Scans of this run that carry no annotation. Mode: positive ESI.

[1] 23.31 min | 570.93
244.9885 = 4
311.3534 = 4
316.9016 = 100
385.8979 = 4
402.7110 = 4
497.3195 = 5
513.2977 = 4
525.1718 = 12
551.9320 = 5
553.1431 = 27
555.4941 = 6

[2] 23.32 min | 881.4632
437.1989 = 57
493.3430 = 37
511.4753 = 45
639.3308 = 37
723.6404 = 44
731.6397 = 25
819.2473 = 22
819.9402 = 77
837.1967 = 52
837.7708 = 100
844.8364 = 29
845.3776 = 45
853.4942 = 25
863.4824 = 23

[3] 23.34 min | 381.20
189.2001 = 31
239.0191 = 37
241.1531 = 26
253.1674 = 34
279.1392 = 23
293.0813 = 31
311.2113 = 23
312.1967 = 25
335.2951 = 23
340.3321 = 40
345.2253 = 44
353.1023 = 42
363.1823 = 100
372.2624 = 28

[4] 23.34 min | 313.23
135.0919 = 10
147.0986 = 9
148.9867 = 17
201.1868 = 11
204.9375 = 15
231.1891 = 13
256.9524 = 18
270.9479 = 15
276.7367 = 11
277.2453 = 19
281.1727 = 66
281.9496 = 12
285.0037 = 10
295.1684 = 100

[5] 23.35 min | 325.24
149.1584 = 4
155.1015 = 3
215.0982 = 30
233.1631 = 71
251.2077 = 7
268.1487 = 26
269.1307 = 100
289.1462 = 4
307.1960 = 42

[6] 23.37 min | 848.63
308.7043 = 28
367.3428 = 35
375.1136 = 48
514.2945 = 26
537.7079 = 30
545.0000 = 7
599.7893 = 19
622.2806 = 20
664.4224 = 33
770.1798 = 39
810.9659 = 15
831.3998 = 100

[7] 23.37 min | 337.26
100.1165 = 6
160.8060 = 8
256.1566 = 6
263.1936 = 9
265.1829 = 21
267.1330 = 5
277.1645 = 6
283.2336 = 6
291.0739 = 5
301.1084 = 10
305.2074 = 7
309.0847 = 10
315.2612 = 6
319.1351 = 100

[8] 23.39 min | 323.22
221.2108 = 29
231.0154 = 3
268.2627 = 7
305.0969 = 100
305.7568 = 4

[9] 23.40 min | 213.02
88.0079 = 8
97.0314 = 5
109.0967 = 6
119.0566 = 31
151.8390 = 8
156.9384 = 14
163.0930 = 7
167.0301 = 36
169.9653 = 6
171.8898 = 10
176.9418 = 11
180.9791 = 11
185.1268 = 20
195.1380 = 100

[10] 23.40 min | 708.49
318.3200 = 8
321.2060 = 5
371.2362 = 4
411.4081 = 9
427.3287 = 7
519.4464 = 9
552.1185 = 5
601.8190 = 5
646.2837 = 7
649.2367 = 11
661.7022 = 16
672.3110 = 6
690.4572 = 14
691.2963 = 100

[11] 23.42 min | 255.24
130.0942 = 100
156.0067 = 16
185.0467 = 4
219.1169 = 3
237.1108 = 25

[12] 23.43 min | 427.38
128.9863 = 21
147.0077 = 7
251.1766 = 8
269.0108 = 100
279.1751 = 9
287.2230 = 53
292.0763 = 5
316.1606 = 23
337.0461 = 7
357.2127 = 9
381.1898 = 15
389.0962 = 7
409.0517 = 30
410.4240 = 14

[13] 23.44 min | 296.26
120.9409 = 6
141.0294 = 10
149.1027 = 5
156.0991 = 5
167.1000 = 5
183.0451 = 7
195.2124 = 6
226.2300 = 5
236.9466 = 8
241.2582 = 6
243.2074 = 6
261.1586 = 16
278.2143 = 50
279.2409 = 100

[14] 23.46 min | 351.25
128.9649 = 8
175.1189 = 4
229.2099 = 6
241.2147 = 6
251.0046 = 16
266.9832 = 6
279.3216 = 8
293.2673 = 3
305.0600 = 7
309.8181 = 4
315.2522 = 17
319.1494 = 6
333.2052 = 100
334.3490 = 5

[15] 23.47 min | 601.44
235.1719 = 19
336.6817 = 18
353.0308 = 11
357.9795 = 26
387.2022 = 12
410.2468 = 8
505.2454 = 12
506.4912 = 20
526.1592 = 42
555.2089 = 12
563.0689 = 19
565.7209 = 28
583.1772 = 100
584.3943 = 30

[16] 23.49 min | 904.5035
299.2993 = 6
316.1322 = 100
376.3164 = 68
542.1509 = 10
587.3341 = 12
601.7838 = 27
608.1857 = 25
683.6003 = 16
844.4322 = 11
857.8915 = 31
861.7450 = 24
865.3415 = 8
866.7590 = 20
886.6252 = 22

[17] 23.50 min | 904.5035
274.0780 = 16
316.2385 = 100
317.3266 = 16
376.3015 = 50
377.1501 = 98
530.9769 = 41
585.2256 = 56
603.8679 = 16
608.9293 = 19
647.2346 = 39
769.3814 = 41
868.9146 = 19
886.7808 = 60
887.3191 = 34

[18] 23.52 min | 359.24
225.1797 = 11
233.2295 = 12
276.1250 = 21
281.2220 = 10
299.2619 = 20
303.1177 = 16
313.2147 = 11
317.0986 = 15
317.9851 = 65
323.1060 = 24
330.1278 = 12
331.2345 = 10
340.6738 = 45
341.2084 = 100

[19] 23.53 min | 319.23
129.0466 = 8
133.0861 = 7
169.1859 = 6
195.1453 = 7
205.1890 = 6
209.2311 = 6
225.2257 = 8
255.2581 = 13
257.1443 = 7
265.2885 = 8
273.1424 = 52
283.2130 = 26
291.0034 = 12
301.1829 = 100

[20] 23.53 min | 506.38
277.1027 = 10
290.9670 = 10
310.7490 = 9
339.2251 = 10
386.1690 = 27
390.0346 = 9
447.1862 = 8
457.4475 = 8
465.2159 = 8
470.2211 = 9
488.1770 = 17
488.6841 = 37
489.1985 = 39
497.7235 = 100

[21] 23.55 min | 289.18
175.1462 = 9
201.1496 = 10
205.1540 = 13
207.1061 = 12
221.0121 = 20
229.2302 = 36
231.2233 = 16
233.1610 = 51
245.2318 = 21
247.1699 = 12
248.0888 = 50
253.2345 = 20
261.2550 = 29
271.1307 = 100

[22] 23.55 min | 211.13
137.0356 = 16
154.9666 = 100
165.2151 = 7
183.1362 = 3
193.0413 = 66

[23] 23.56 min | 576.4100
235.0807 = 4
237.2358 = 5
277.1270 = 7
287.0676 = 6
319.8897 = 9
320.9204 = 10
445.4312 = 4
447.4566 = 12
480.3383 = 6
505.2250 = 6
517.2250 = 7
557.2266 = 8
558.2415 = 19
559.2531 = 100

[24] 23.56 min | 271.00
154.9966 = 4
156.0255 = 5
165.9310 = 3
214.0755 = 6
214.9901 = 3
225.9186 = 100
252.0903 = 11
253.1333 = 26

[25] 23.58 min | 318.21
117.0284 = 4
154.8723 = 4
164.0796 = 6
173.0663 = 8
174.1301 = 5
190.0569 = 4
254.0959 = 18
264.1832 = 12
272.0235 = 10
282.2551 = 25
300.2112 = 100

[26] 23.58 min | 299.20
170.9896 = 5
173.0216 = 7
187.1140 = 6
197.0447 = 9
215.1700 = 5
225.0333 = 11
229.1102 = 9
239.1390 = 6
243.1961 = 5
253.1313 = 86
263.1295 = 29
267.1661 = 7
271.1885 = 9
281.1417 = 100

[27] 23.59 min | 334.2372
117.0837 = 6
155.0531 = 9
163.0146 = 5
164.8414 = 5
173.1161 = 13
175.1348 = 5
253.1208 = 10
263.2641 = 12
271.1896 = 4
281.2251 = 22
299.0716 = 67
314.1555 = 4
316.1045 = 15
316.9602 = 100

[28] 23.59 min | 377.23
239.0691 = 6
265.1817 = 7
276.9910 = 6
278.1940 = 10
289.2413 = 27
303.2196 = 10
307.1288 = 100
308.1035 = 6
321.3063 = 7
331.0573 = 6
358.2906 = 14
359.2043 = 22
359.9842 = 6
367.2863 = 8

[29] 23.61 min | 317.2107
116.9900 = 4
154.9034 = 7
163.0748 = 6
173.0729 = 16
189.0639 = 6
253.1397 = 25
257.0965 = 4
263.1465 = 11
271.0804 = 14
281.1781 = 22
299.1571 = 100

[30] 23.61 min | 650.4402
261.1724 = 51
263.9937 = 55
328.1448 = 51
422.8621 = 59
436.1958 = 89
453.1613 = 57
464.0404 = 81
466.9218 = 45
543.0526 = 52
549.9129 = 100
582.4250 = 40
592.1765 = 55
605.1639 = 42
642.3047 = 46

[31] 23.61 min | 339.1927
152.9169 = 19
172.8310 = 10
228.1290 = 11
233.1216 = 11
239.2093 = 14
251.1428 = 10
256.2510 = 100
293.0539 = 17
296.9356 = 10
303.1595 = 19
320.3879 = 28
321.2220 = 84
324.0138 = 11
329.6560 = 10

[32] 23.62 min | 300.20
173.1160 = 15
225.1948 = 14
226.1325 = 10
243.0875 = 8
253.2445 = 78
254.1921 = 100
255.0805 = 11
256.3137 = 7
257.2127 = 9
258.1097 = 12
263.1125 = 20
264.2343 = 27
281.1581 = 49
282.1097 = 92

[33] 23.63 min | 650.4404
261.0488 = 17
350.9803 = 16
387.4711 = 16
466.3417 = 43
497.8409 = 39
525.7719 = 23
534.5712 = 35
537.4916 = 34
568.9510 = 28
605.0994 = 77
608.3227 = 45
610.0677 = 16
615.0502 = 32
633.1838 = 100

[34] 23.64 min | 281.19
173.1514 = 3
185.1538 = 5
195.0604 = 3
197.1030 = 5
199.0698 = 5
207.0987 = 7
211.0385 = 6
221.0034 = 7
225.0386 = 9
235.1111 = 9
237.2003 = 6
239.1289 = 11
253.2109 = 35
263.0938 = 100

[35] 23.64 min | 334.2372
134.9828 = 12
180.9670 = 13
223.1016 = 12
233.1392 = 100
254.1810 = 25
282.2323 = 24
289.2275 = 21
299.0814 = 36
300.2324 = 59
303.2917 = 42
307.2681 = 9
316.6996 = 14
317.2022 = 85
317.9961 = 70

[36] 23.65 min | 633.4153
295.1913 = 17
377.2923 = 17
418.8672 = 17
453.4426 = 15
506.1991 = 21
573.2228 = 30
579.3759 = 39
587.4365 = 25
588.9151 = 36
596.7233 = 45
597.9681 = 33
605.1578 = 30
615.0870 = 100
615.7886 = 35

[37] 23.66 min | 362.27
173.1963 = 29
199.9799 = 28
209.1585 = 22
250.1586 = 59
279.8390 = 24
290.2766 = 38
291.1557 = 37
299.2477 = 57
316.7961 = 28
321.0588 = 93
326.3431 = 26
335.2964 = 25
343.9426 = 52
345.3318 = 100

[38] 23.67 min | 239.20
87.9314 = 7
97.0777 = 6
108.9828 = 16
110.8429 = 6
113.0437 = 13
129.1572 = 10
162.9557 = 8
183.0602 = 7
193.0595 = 6
197.1217 = 16
203.0813 = 55
210.9265 = 6
221.1084 = 100
239.1973 = 10

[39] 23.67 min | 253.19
141.1341 = 23
147.1136 = 18
157.1410 = 45
161.1787 = 18
169.1398 = 24
171.1019 = 54
183.0475 = 44
185.1504 = 14
197.1283 = 100
206.9949 = 21
211.0893 = 100
225.1027 = 51
231.9341 = 13
235.1069 = 89

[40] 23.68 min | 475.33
183.0166 = 9
231.2887 = 6
301.2560 = 7
313.2025 = 100
385.1980 = 6
414.2357 = 10
415.2347 = 18
429.1837 = 12
438.3689 = 6
439.0947 = 28
447.9618 = 5
456.4686 = 5
457.2754 = 20
458.4051 = 8

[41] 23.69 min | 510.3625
306.3096 = 44
313.3631 = 35
328.1723 = 21
331.0808 = 100
343.1726 = 21
395.1279 = 49
463.3158 = 30
464.9072 = 40
475.3364 = 48
483.0232 = 89
492.4270 = 56
493.1100 = 49
501.1602 = 36
501.8021 = 37

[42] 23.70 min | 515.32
257.1484 = 25
259.2104 = 97
273.2167 = 35
367.1972 = 100
416.8877 = 30
434.2487 = 55
435.0740 = 31
455.3144 = 59
457.3257 = 77
466.1656 = 29
479.2655 = 68
482.9382 = 45
497.2135 = 53
497.7343 = 33

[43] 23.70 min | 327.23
130.9976 = 10
153.0998 = 9
199.0372 = 10
213.2025 = 10
215.0824 = 29
227.9925 = 20
229.0619 = 27
232.9990 = 56
235.1053 = 19
267.2112 = 26
281.0419 = 62
291.0913 = 29
299.0946 = 12
309.2515 = 100

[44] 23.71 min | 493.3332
213.2343 = 4
243.1834 = 7
251.3041 = 3
259.0762 = 3
287.1087 = 4
369.3479 = 3
381.2939 = 27
425.0366 = 5
435.5027 = 5
439.1838 = 3
457.3241 = 5
474.8802 = 10
476.0492 = 4
493.3266 = 100

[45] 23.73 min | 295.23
213.0088 = 17
216.9617 = 42
217.9482 = 6
245.3060 = 4
277.0530 = 100

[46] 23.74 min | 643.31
309.0720 = 18
432.2666 = 69
448.1412 = 42
467.0944 = 17
478.0111 = 33
495.0862 = 30
543.5569 = 38
560.5033 = 32
575.4778 = 19
585.5304 = 16
607.2924 = 68
608.4584 = 17
623.9985 = 19
625.2849 = 100

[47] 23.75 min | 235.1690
179.0764 = 35
180.0489 = 100

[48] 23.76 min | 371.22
110.8999 = 14
128.9575 = 46
146.8971 = 62
206.8214 = 8
233.0265 = 14
240.9813 = 16
259.0394 = 100
260.9506 = 8
273.1698 = 9
289.2598 = 27
293.1905 = 9
311.1995 = 11
352.3154 = 8
353.1499 = 30

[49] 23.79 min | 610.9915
316.8875 = 100
357.9473 = 4
491.3201 = 4
497.7785 = 4
499.3036 = 3
551.4455 = 14
573.9559 = 3
593.2371 = 11

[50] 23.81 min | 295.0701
216.9922 = 100
217.9901 = 29
218.9985 = 4
277.1242 = 3

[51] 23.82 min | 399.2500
199.0367 = 41
199.9872 = 16
299.0953 = 100
300.0691 = 97
359.0282 = 6
383.0605 = 3

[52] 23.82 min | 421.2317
146.9193 = 17
202.8828 = 7
221.0027 = 7
321.0623 = 100
322.1331 = 20

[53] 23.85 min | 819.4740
270.1519 = 21
321.0604 = 17
421.1886 = 100
421.7561 = 23
422.3278 = 60
560.9249 = 12
580.2014 = 9
685.9468 = 6
734.0362 = 6
753.0403 = 7
773.9059 = 26
775.2260 = 33
776.2856 = 16
784.2008 = 14

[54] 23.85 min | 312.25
121.1458 = 4
132.9868 = 4
135.0155 = 4
151.0961 = 4
165.0555 = 5
217.2137 = 24
235.2166 = 41
242.1876 = 5
252.2172 = 39
263.2085 = 7
270.2647 = 100
276.1049 = 4
294.1394 = 50
295.2501 = 4

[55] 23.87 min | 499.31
270.0744 = 7
297.2567 = 7
353.0660 = 6
363.2357 = 6
399.1355 = 100
400.3237 = 7
441.3153 = 14
442.0955 = 11
453.0355 = 7
455.9790 = 8
462.3434 = 7
471.3477 = 6
480.7949 = 13
481.3744 = 51

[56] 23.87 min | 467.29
174.9766 = 5
233.1107 = 5
265.0121 = 4
300.0725 = 100
360.2691 = 5
367.2225 = 5
377.0962 = 4
398.7534 = 3
399.3599 = 25
407.2209 = 8
449.3174 = 17
453.2976 = 7

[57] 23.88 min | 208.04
93.0352 = 10
95.0780 = 10
112.9009 = 13
136.9996 = 17
147.1755 = 57
149.1007 = 61
165.0567 = 19
166.0988 = 24
167.1273 = 50
176.0617 = 17
180.0903 = 64
189.9202 = 100
191.0396 = 46
192.9458 = 13

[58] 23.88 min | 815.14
479.0000 = 16
507.5804 = 49
596.0834 = 19
625.3171 = 91
698.6450 = 100
710.7061 = 76
769.4496 = 87
786.3636 = 28

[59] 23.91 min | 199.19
68.9898 = 16
80.9382 = 13
82.8665 = 25
83.9178 = 13
95.0791 = 23
97.9424 = 18
100.9928 = 14
107.9976 = 24
111.0898 = 12
129.1687 = 24
143.0877 = 17
157.0706 = 26
163.1736 = 14
181.1310 = 100

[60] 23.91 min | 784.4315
369.9583 = 25
414.2789 = 16
523.4614 = 22
583.2356 = 62
600.4458 = 44
641.4522 = 21
674.5568 = 44
685.6685 = 17
724.3433 = 100
739.2005 = 52
748.2500 = 4
765.7864 = 13

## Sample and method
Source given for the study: sea water
Instrument: TSQ Vantage (Thermo Scientific)
Run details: setting: coastal bay, surface water; method: reverse phase LC, TSQ Vantage SRM, ESI; material: surface seawater
Dataset: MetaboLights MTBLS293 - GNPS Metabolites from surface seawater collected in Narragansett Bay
